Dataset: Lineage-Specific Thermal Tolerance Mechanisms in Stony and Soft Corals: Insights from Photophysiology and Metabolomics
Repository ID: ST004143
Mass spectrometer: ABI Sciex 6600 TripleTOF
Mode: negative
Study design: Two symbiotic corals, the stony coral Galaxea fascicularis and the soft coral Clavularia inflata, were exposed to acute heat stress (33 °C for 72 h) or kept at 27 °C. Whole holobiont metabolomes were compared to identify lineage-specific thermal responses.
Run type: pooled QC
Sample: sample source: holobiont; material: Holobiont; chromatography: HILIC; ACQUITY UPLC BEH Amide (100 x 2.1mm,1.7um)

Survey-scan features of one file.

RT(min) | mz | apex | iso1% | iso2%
0.33 | 282.070 | 5.5e7 | 27 | -
0.33 | 769.187 | 5.4e7 | 34 | 19
0.33 | 283.068 | 4.7e7 | - | -
0.33 | 457.048 | 4.6e7 | 37 | -
0.33 | 510.015 | 4.4e7 | 36 | -
0.33 | 421.072 | 4.4e7 | 49 | -
0.33 | 342.996 | 4.4e7 | 36 | -
0.33 | 491.999 | 4.0e7 | - | -
0.33 | 509.016 | 4.0e7 | 36 | -
0.33 | 801.171 | 3.3e7 | 41 | 89
0.33 | 479.039 | 3.3e7 | 53 | -
0.33 | 482.034 | 3.3e7 | 30 | -
0.33 | 456.072 | 3.1e7 | 57 | -
0.33 | 461.042 | 2.9e7 | 34 | -
0.33 | 416.888 | 2.9e7 | 25 | -
0.33 | 343.661 | 2.9e7 | 55 | -
0.33 | 411.897 | 2.9e7 | - | -
0.33 | 424.088 | 2.7e7 | - | -
0.33 | 491.001 | 2.7e7 | 41 | -
0.33 | 727.217 | 2.6e7 | 35 | -
0.33 | 309.706 | 2.5e7 | - | -
0.33 | 415.393 | 2.3e7 | - | -
0.33 | 845.147 | 2.2e7 | 40 | 64
0.33 | 511.013 | 2.2e7 | 53 | -
0.33 | 396.142 | 2.2e7 | - | -
0.33 | 392.079 | 2.0e7 | - | -
0.33 | 395.145 | 2.0e7 | - | -
0.33 | 319.024 | 1.9e7 | 45 | -
0.33 | 413.396 | 1.8e7 | - | -
0.33 | 518.002 | 1.7e7 | - | -
0.34 | 354.315 | 1.7e8 | 43 | -
0.34 | 355.647 | 8.2e7 | 43 | -
0.34 | 332.980 | 5.9e7 | 39 | -
0.34 | 319.689 | 4.7e7 | 46 | -
0.34 | 423.070 | 4.6e7 | 45 | -
0.34 | 333.645 | 4.6e7 | 37 | -
0.34 | 352.984 | 4.1e7 | 54 | -
0.34 | 342.330 | 4.0e7 | 44 | -
0.34 | 320.354 | 3.6e7 | 53 | -
0.34 | 492.997 | 3.1e7 | 40 | -
0.34 | 443.005 | 2.8e7 | 36 | -
0.34 | 254.109 | 2.4e7 | - | -
0.34 | 309.040 | 2.1e7 | 49 | -
0.34 | 247.101 | 1.9e7 | - | -
0.34 | 334.311 | 1.8e7 | - | -
0.35 | 476.982 | 1.5e8 | 16 | 73
0.35 | 731.244 | 1.1e8 | 39 | 76
0.35 | 474.985 | 9.5e7 | - | -
0.35 | 260.068 | 8.7e7 | - | -
0.35 | 729.249 | 6.4e7 | 28 | -
0.35 | 510.943 | 5.9e7 | - | -
0.35 | 691.253 | 5.0e7 | 35 | 108
0.35 | 512.940 | 4.9e7 | - | -
0.35 | 480.976 | 3.7e7 | - | -
0.35 | 263.068 | 3.6e7 | - | -
0.35 | 695.268 | 3.6e7 | - | -
0.35 | 508.946 | 2.9e7 | - | -
0.35 | 735.237 | 2.7e7 | - | -
0.35 | 697.265 | 2.0e7 | - | -
0.35 | 514.936 | 2.0e7 | - | -
0.36 | 235.073 | 1.1e9 | 12 | -
0.36 | 148.953 | 4.8e8 | - | -
0.36 | 293.078 | 3.3e8 | 15 | -
0.36 | 274.983 | 1.5e8 | - | -
0.36 | 137.036 | 1.2e8 | - | -
0.36 | 273.984 | 1.1e8 | - | -
0.36 | 275.981 | 8.6e7 | - | -
0.36 | 221.057 | 6.8e7 | - | -
0.36 | 486.152 | 5.3e7 | 24 | -
0.36 | 179.046 | 3.8e7 | - | -
0.36 | 150.948 | 2.8e7 | - | -
0.36 | 126.971 | 2.8e7 | - | -
0.36 | 279.062 | 2.7e7 | - | -
0.36 | 195.020 | 2.1e7 | - | -
0.36 | 611.200 | 2.0e7 | 35 | -
0.36 | 276.979 | 2.0e7 | - | -
0.36 | 438.104 | 1.6e7 | - | -
0.37 | 223.036 | 5.7e8 | 10 | -
0.37 | 212.057 | 2.7e8 | 9 | 1
0.37 | 140.035 | 2.2e8 | 11 | -
0.37 | 215.056 | 2.0e8 | 11 | -
0.37 | 471.015 | 9.9e7 | 19 | 57
0.37 | 269.078 | 9.9e7 | 10 | -
0.37 | 201.041 | 9.4e7 | - | -
0.37 | 469.018 | 8.0e7 | 18 | -
0.37 | 216.034 | 4.5e7 | - | -
0.37 | 308.089 | 4.1e7 | - | -
0.37 | 340.104 | 4.1e7 | - | -
0.37 | 261.080 | 4.1e7 | 26 | -
0.37 | 320.078 | 3.9e7 | - | -
0.37 | 158.912 | 3.3e7 | - | -
0.37 | 160.912 | 3.2e7 | - | -
0.37 | 198.041 | 3.1e7 | - | -
0.37 | 248.057 | 3.0e7 | - | -
0.37 | 298.093 | 2.9e7 | - | -
0.37 | 237.088 | 2.7e7 | - | -
0.37 | 252.051 | 2.5e7 | - | -
0.37 | 294.073 | 2.5e7 | - | -
0.37 | 209.021 | 2.4e7 | - | -
0.37 | 326.088 | 2.4e7 | - | -
0.37 | 363.120 | 2.4e7 | - | -
0.37 | 203.046 | 2.2e7 | - | -
0.37 | 238.072 | 1.9e7 | - | -
0.37 | 445.126 | 1.8e7 | - | -
0.37 | 262.026 | 1.7e7 | - | -
0.37 | 218.057 | 1.6e7 | - | -
0.39 | 394.126 | 3.4e8 | 18 | -
0.39 | 170.046 | 2.5e8 | 9 | -
0.39 | 232.073 | 8.6e7 | 12 | -
0.39 | 391.115 | 6.1e7 | 21 | -
0.39 | 339.120 | 4.8e7 | - | -
0.39 | 218.046 | 3.7e7 | - | -
0.39 | 156.067 | 3.4e7 | - | -
0.39 | 349.104 | 2.9e7 | 13 | -
0.39 | 284.078 | 2.9e7 | - | -
0.39 | 455.158 | 2.4e7 | - | -
0.39 | 112.004 | 2.4e7 | - | -
0.39 | 151.051 | 2.0e7 | - | -
0.39 | 238.036 | 1.9e7 | - | -
0.39 | 201.067 | 1.8e7 | - | -
0.39 | 605.949 | 1.7e7 | 62 | -
0.39 | 142.051 | 1.6e7 | - | -
0.40 | 265.148 | 8.3e8 | 13 | 5
0.40 | 421.227 | 7.1e8 | 21 | -
0.40 | 292.171 | 2.9e8 | 32 | -
0.40 | 293.179 | 2.8e8 | 17 | 5
0.40 | 477.305 | 2.3e8 | 31 | -
0.40 | 493.336 | 1.4e8 | 32 | -
0.40 | 226.072 | 1.2e8 | 14 | -
0.40 | 465.305 | 1.1e8 | 31 | -
0.40 | 124.004 | 1.0e8 | 6 | -
0.40 | 126.020 | 6.4e7 | - | -
0.40 | 434.121 | 5.7e7 | - | -
0.40 | 491.320 | 5.3e7 | - | -
0.40 | 479.321 | 2.8e7 | - | -
0.40 | 380.110 | 2.6e7 | - | -
0.40 | 253.083 | 2.6e7 | - | -
0.40 | 210.054 | 2.3e7 | - | -
0.40 | 309.174 | 2.0e7 | - | -
0.40 | 428.120 | 1.7e7 | - | -
0.41 | 209.057 | 2.4e9 | 10 | 1
0.41 | 189.067 | 3.9e8 | 10 | -
0.41 | 233.057 | 1.7e8 | 10 | -
0.41 | 234.077 | 1.4e8 | - | -
0.41 | 195.041 | 1.4e8 | 10 | -
0.41 | 184.062 | 1.1e8 | 9 | -
0.41 | 278.156 | 1.0e8 | 30 | -
0.41 | 182.046 | 5.5e7 | - | -
0.41 | 505.393 | 3.9e7 | 43 | -
0.41 | 440.120 | 3.7e7 | 16 | -
0.41 | 477.362 | 3.2e7 | 29 | -
0.41 | 254.094 | 3.1e7 | 16 | -
0.41 | 330.110 | 2.3e7 | - | -
0.41 | 585.350 | 2.3e7 | - | -
0.41 | 136.004 | 2.0e7 | - | -
0.41 | 240.078 | 1.6e7 | - | -
0.41 | 307.094 | 1.6e7 | - | -
0.42 | 120.009 | 2.1e9 | - | -
0.42 | 112.040 | 1.1e9 | 3 | 1
0.42 | 139.040 | 1.1e8 | 10 | -
0.42 | 207.041 | 8.0e7 | 8 | 21
0.42 | 162.056 | 7.0e7 | 12 | -
0.42 | 216.981 | 3.7e7 | - | -
0.42 | 284.156 | 2.6e7 | 32 | -
0.42 | 205.062 | 2.2e7 | - | -
0.43 | 166.051 | 1.1e9 | 9 | -
0.43 | 279.099 | 2.2e8 | 15 | 2
0.43 | 154.051 | 2.0e8 | 8 | -
0.43 | 126.905 | 2.0e8 | - | -
0.43 | 92.014 | 9.5e7 | 6 | -
0.43 | 214.072 | 8.8e7 | 12 | -
0.43 | 475.346 | 8.5e7 | 28 | -
0.43 | 92.998 | 8.5e7 | - | -
0.43 | 323.089 | 8.1e7 | 16 | 9
0.43 | 320.089 | 8.1e7 | 16 | -
0.43 | 306.073 | 7.0e7 | 12 | -
0.43 | 555.303 | 4.8e7 | 25 | -
0.43 | 227.056 | 3.9e7 | - | -
0.43 | 254.067 | 2.8e7 | - | -
0.43 | 213.040 | 1.7e7 | - | -
0.43 | 89.024 | 1.7e7 | - | -
0.44 | 277.148 | 1.8e8 | 27 | -
0.44 | 247.072 | 1.3e8 | 15 | -
0.44 | 203.083 | 1.2e8 | 13 | -
0.44 | 339.200 | 1.1e8 | 19 | -
0.44 | 275.104 | 4.7e7 | 12 | -
0.44 | 295.094 | 4.1e7 | 12 | -
0.44 | 108.009 | 2.8e7 | 13 | -
0.44 | 261.088 | 2.3e7 | 18 | -
0.44 | 564.184 | 2.2e7 | 35 | -
0.44 | 388.115 | 1.7e7 | - | -
0.45 | 112.040 | 1.1e9 | - | -
0.45 | 177.067 | 4.7e8 | 11 | -
0.45 | 311.169 | 3.4e8 | 19 | 4
0.45 | 325.184 | 3.1e8 | 20 | 4
0.45 | 121.012 | 1.4e8 | 3 | 4
0.45 | 98.025 | 1.2e8 | 6 | -
0.45 | 152.035 | 6.7e7 | 10 | -
0.45 | 220.062 | 4.6e7 | 9 | -
0.45 | 265.083 | 2.7e7 | - | -
0.45 | 331.061 | 2.3e7 | - | -
0.45 | 95.014 | 2.1e7 | - | -
0.45 | 420.141 | 1.9e7 | - | -
0.45 | 120.005 | 1.8e7 | - | -
0.45 | 487.184 | 1.8e7 | 35 | -
0.45 | 111.009 | 1.7e7 | - | -
0.46 | 297.153 | 1.6e8 | 18 | 5
0.46 | 433.137 | 3.4e7 | - | -
0.46 | 151.999 | 3.0e7 | - | -
0.46 | 206.046 | 2.5e7 | - | -
0.47 | 150.056 | 7.4e7 | 10 | -
0.47 | 194.046 | 2.6e7 | - | -
0.47 | 453.152 | 2.2e7 | 33 | -
0.47 | 276.088 | 2.0e7 | - | -
0.48 | 439.136 | 3.4e7 | 23 | -
0.48 | 208.078 | 3.1e7 | - | -
0.48 | 480.163 | 2.5e7 | 24 | -
0.48 | 419.122 | 2.2e7 | 18 | -
0.50 | 122.996 | 3.0e8 | 5 | -
0.50 | 133.004 | 3.0e8 | 7 | -
0.50 | 165.031 | 5.0e7 | - | -
0.50 | 466.147 | 3.6e7 | 25 | -
0.50 | 174.031 | 2.7e7 | - | -
0.50 | 774.284 | 2.3e7 | 47 | -
0.50 | 330.208 | 2.2e7 | - | -
0.50 | 874.299 | 1.6e7 | - | -
0.51 | 163.051 | 5.4e8 | 8 | -
0.51 | 237.088 | 1.4e8 | 13 | -
0.51 | 227.056 | 9.5e7 | 12 | -
0.51 | 136.040 | 7.0e7 | 8 | -
0.51 | 281.078 | 4.4e7 | 11 | -
0.51 | 749.253 | 4.3e7 | 38 | -
0.51 | 175.051 | 4.0e7 | 13 | -
0.51 | 763.269 | 3.3e7 | 39 | -
0.51 | 254.067 | 3.1e7 | 13 | -
0.51 | 528.261 | 2.0e7 | 40 | -
0.51 | 470.255 | 2.0e7 | 29 | -
0.51 | 193.062 | 1.8e7 | - | -
0.52 | 177.031 | 3.0e8 | 8 | -
0.52 | 230.094 | 2.7e8 | 13 | -
0.52 | 223.072 | 2.5e8 | 12 | -
0.52 | 394.126 | 2.0e8 | 19 | 3
0.52 | 191.046 | 2.0e8 | 10 | -
0.52 | 253.083 | 1.1e8 | 12 | -
0.52 | 80.965 | 1.1e8 | - | -
0.52 | 267.062 | 8.1e7 | 10 | -
0.52 | 218.057 | 8.0e7 | 10 | -
0.52 | 182.046 | 7.5e7 | 9 | -
0.52 | 149.036 | 6.8e7 | 9 | -
0.52 | 348.084 | 6.2e7 | 14 | -
0.52 | 184.052 | 5.0e7 | - | -
0.52 | 110.025 | 5.0e7 | - | -
0.52 | 638.221 | 4.5e7 | 36 | -
0.52 | 138.056 | 4.3e7 | - | -
0.52 | 223.036 | 3.5e7 | - | -
0.52 | 179.046 | 3.3e7 | - | -
0.52 | 293.078 | 3.0e7 | - | -
0.52 | 136.004 | 2.7e7 | - | -
0.52 | 406.162 | 2.7e7 | - | -
0.52 | 119.025 | 2.5e7 | - | -
0.52 | 209.021 | 2.1e7 | - | -
0.52 | 194.062 | 2.1e7 | - | -
0.52 | 196.062 | 2.0e7 | - | -
0.52 | 212.093 | 1.9e7 | - | -
0.52 | 206.013 | 1.8e7 | - | -
0.52 | 105.046 | 1.7e7 | - | -
0.53 | 226.072 | 3.6e8 | 11 | 3
0.53 | 380.110 | 1.0e8 | 15 | 4
0.53 | 596.436 | 8.9e7 | 35 | -
0.53 | 124.040 | 6.0e7 | - | -
0.53 | 213.041 | 5.4e7 | - | -
0.53 | 499.114 | 5.2e7 | - | -
0.53 | 624.205 | 4.5e7 | 30 | -
0.53 | 126.056 | 4.3e7 | - | -
0.53 | 670.204 | 4.2e7 | - | -
0.53 | 221.057 | 3.6e7 | - | -
0.53 | 631.193 | 3.5e7 | - | -
0.53 | 334.068 | 3.3e7 | - | -
0.53 | 334.203 | 2.5e7 | - | -
0.53 | 290.115 | 2.3e7 | - | -
0.53 | 240.051 | 1.9e7 | - | -
0.53 | 178.051 | 1.9e7 | - | -
0.53 | 279.062 | 1.7e7 | - | -
0.54 | 124.991 | 1.9e9 | 2 | 4
0.54 | 180.030 | 5.5e8 | 9 | 1
0.54 | 96.960 | 4.5e8 | - | -
0.54 | 438.152 | 8.9e7 | 23 | -
0.54 | 165.067 | 8.1e7 | 9 | -
0.54 | 776.307 | 4.0e7 | - | -
0.54 | 545.155 | 2.2e7 | - | -
0.54 | 98.956 | 2.0e7 | - | -
0.54 | 231.078 | 1.8e7 | - | -
0.54 | 239.067 | 1.6e7 | - | -
0.55 | 189.067 | 2.5e8 | 11 | -
0.55 | 212.057 | 1.3e8 | 10 | -
0.55 | 234.077 | 1.1e8 | 14 | -
0.55 | 233.057 | 1.1e8 | 11 | -
0.55 | 486.250 | 1.1e8 | 30 | 6
0.55 | 151.051 | 8.5e7 | 7 | -
0.55 | 166.015 | 6.4e7 | 9 | -
0.55 | 142.051 | 3.2e7 | - | -
0.55 | 374.066 | 3.1e7 | - | -
0.55 | 643.288 | 2.1e7 | - | -
0.55 | 572.436 | 2.0e7 | - | -
0.55 | 556.256 | 1.7e7 | - | -
0.56 | 399.141 | 5.7e8 | 19 | 4
0.56 | 524.189 | 1.5e8 | 24 | 5
0.56 | 424.136 | 1.0e8 | 19 | -
0.56 | 376.115 | 9.6e7 | 21 | -
0.56 | 390.131 | 8.8e7 | - | -
0.56 | 649.237 | 6.7e7 | 28 | -
0.56 | 492.163 | 6.4e7 | 22 | -
0.56 | 499.157 | 3.4e7 | - | -
0.56 | 334.104 | 2.8e7 | - | -
0.56 | 209.093 | 2.5e7 | - | -
0.56 | 349.104 | 2.4e7 | - | -
0.56 | 446.121 | 2.2e7 | - | -
0.56 | 501.163 | 2.1e7 | - | -
0.56 | 250.072 | 2.0e7 | - | -
0.56 | 614.261 | 1.9e7 | 33 | -
0.56 | 602.446 | 1.9e7 | - | -
0.56 | 434.157 | 1.8e7 | - | -
0.57 | 308.089 | 3.6e9 | 14 | 2
0.57 | 170.046 | 1.1e9 | 8 | -
0.57 | 339.120 | 1.4e8 | 16 | -
0.57 | 385.125 | 6.2e7 | 19 | -
0.57 | 126.056 | 4.7e7 | 9 | -
0.57 | 238.072 | 4.7e7 | 11 | -
0.57 | 369.131 | 4.0e7 | - | -
0.57 | 253.047 | 3.3e7 | - | -
0.57 | 590.447 | 3.0e7 | - | -
0.57 | 376.151 | 2.9e7 | - | -
0.57 | 220.062 | 2.9e7 | - | -
0.57 | 175.051 | 2.6e7 | - | -
0.57 | 249.088 | 2.5e7 | - | -
0.57 | 193.038 | 1.9e7 | - | -
0.57 | 478.147 | 1.9e7 | - | -
0.57 | 210.041 | 1.8e7 | - | -
0.57 | 362.099 | 1.8e7 | - | -
0.57 | 192.030 | 1.8e7 | - | -
0.57 | 510.173 | 1.7e7 | 26 | -
0.58 | 294.073 | 1.1e9 | 13 | -
0.58 | 110.976 | 2.5e8 | - | -
0.58 | 124.004 | 2.1e8 | 6 | -
0.58 | 367.115 | 1.2e8 | 17 | -
0.58 | 156.067 | 1.1e8 | 7 | -
0.58 | 321.073 | 7.4e7 | 17 | -
0.58 | 353.099 | 3.3e7 | - | -
0.58 | 96.009 | 3.3e7 | - | -
0.58 | 588.431 | 3.1e7 | 43 | -
0.58 | 222.077 | 2.2e7 | - | -
0.58 | 249.153 | 2.0e7 | - | -
0.58 | 604.462 | 2.0e7 | 32 | -
0.58 | 452.131 | 1.9e7 | - | -
0.58 | 224.057 | 1.9e7 | - | -
0.58 | 420.142 | 1.6e7 | - | -
0.58 | 307.057 | 1.6e7 | - | -
0.58 | 219.041 | 1.6e7 | - | -
0.59 | 280.058 | 8.2e7 | 10 | -
0.59 | 572.251 | 5.0e7 | 24 | -
0.61 | 209.057 | 7.2e9 | 10 | 1
0.61 | 561.123 | 2.8e8 | 25 | -
0.61 | 182.046 | 1.3e8 | 10 | -
0.61 | 647.160 | 2.5e7 | - | -
0.61 | 137.012 | 1.9e7 | - | -
0.62 | 210.054 | 5.8e7 | - | -
0.62 | 789.555 | 5.0e7 | 50 | -
0.63 | 198.041 | 2.5e7 | - | -
0.63 | 219.077 | 2.1e7 | - | -
0.63 | 224.093 | 2.1e7 | - | -
0.64 | 491.142 | 4.3e7 | 17 | -
0.64 | 687.363 | 2.7e7 | - | -
0.65 | 405.278 | 4.8e9 | 23 | 3
0.65 | 403.262 | 3.2e9 | 23 | -
0.65 | 391.262 | 9.1e8 | 22 | 3
0.65 | 377.246 | 7.4e8 | 20 | 3
0.65 | 431.293 | 3.5e8 | 24 | -
0.65 | 417.278 | 3.0e8 | 27 | -
0.65 | 389.246 | 2.3e8 | 26 | -
0.65 | 503.326 | 1.8e8 | 27 | -
0.65 | 167.035 | 1.5e8 | 12 | -
0.65 | 120.009 | 1.3e8 | - | -
0.65 | 240.088 | 1.0e8 | 12 | -
0.65 | 476.315 | 7.4e7 | 29 | -
0.65 | 267.270 | 6.3e7 | 18 | -
0.65 | 213.077 | 5.9e7 | 10 | -
0.65 | 138.056 | 5.8e7 | - | -
0.65 | 124.040 | 4.5e7 | 8 | -
0.65 | 564.331 | 4.1e7 | - | -
0.65 | 275.077 | 4.0e7 | - | -
0.65 | 408.243 | 4.0e7 | - | -
0.65 | 550.315 | 3.5e7 | 29 | -
0.65 | 293.115 | 3.2e7 | 13 | -
0.65 | 138.020 | 3.1e7 | - | -
0.65 | 375.231 | 3.0e7 | 26 | -
0.65 | 392.248 | 2.8e7 | - | -
0.65 | 531.357 | 2.3e7 | 37 | -
0.65 | 296.078 | 2.3e7 | - | -
0.65 | 152.996 | 2.2e7 | - | -
0.65 | 237.052 | 2.0e7 | - | -
